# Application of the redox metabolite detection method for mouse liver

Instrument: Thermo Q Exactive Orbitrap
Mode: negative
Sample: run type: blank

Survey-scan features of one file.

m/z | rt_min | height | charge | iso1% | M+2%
83.014 | 8.96 | 1.5e4 | - | - | -
438.866 | 8.96 | 1.2e4 | - | - | -
116.072 | 8.98 | 2.2e4 | - | - | -
368.871 | 8.98 | 1.9e4 | - | - | -
165.997 | 8.98 | 1.8e4 | - | - | -
336.870 | 8.98 | 1.8e4 | - | - | -
136.975 | 8.98 | 1.7e4 | - | - | -
341.115 | 8.98 | 1.1e4 | - | - | -
140.035 | 9.01 | 1.8e4 | - | - | -
134.961 | 9.01 | 1.7e4 | - | - | -
86.025 | 9.01 | 1.6e4 | - | - | -
431.031 | 9.01 | 1.6e4 | - | - | -
224.028 | 9.01 | 1.5e4 | - | - | -
362.866 | 9.01 | 1.4e4 | - | - | -
178.096 | 9.01 | 1.3e4 | - | - | -
394.864 | 9.01 | 1.2e4 | - | - | -
526.820 | 9.01 | 1.1e4 | - | - | -
162.093 | 9.03 | 2.0e4 | - | - | -
254.919 | 9.03 | 2.0e4 | - | - | -
173.046 | 9.03 | 1.9e4 | - | - | -
108.022 | 9.03 | 1.6e4 | - | - | -
344.878 | 9.03 | 1.6e4 | - | - | -
166.066 | 9.03 | 1.4e4 | - | - | -
141.019 | 9.03 | 1.3e4 | - | - | -
142.051 | 9.03 | 1.3e4 | - | - | -
250.153 | 9.03 | 1.2e4 | - | - | -
421.227 | 9.03 | 1.1e4 | - | - | -
156.952 | 9.06 | 1.9e4 | - | - | -
125.024 | 9.06 | 1.8e4 | - | - | -
97.030 | 9.06 | 1.8e4 | - | - | -
168.013 | 9.06 | 1.7e4 | - | - | -
280.207 | 9.06 | 1.6e4 | - | - | -
96.988 | 9.06 | 1.3e4 | - | - | -
235.954 | 9.08 | 2.4e4 | - | - | -
170.082 | 9.08 | 1.7e4 | - | - | -
107.934 | 9.08 | 1.6e4 | - | - | -
224.948 | 9.08 | 1.2e4 | - | - | -
466.989 | 9.10 | 1.2e4 | - | - | -
116.929 | 9.11 | 2.2e4 | - | - | -
105.989 | 9.11 | 2.1e4 | - | - | -
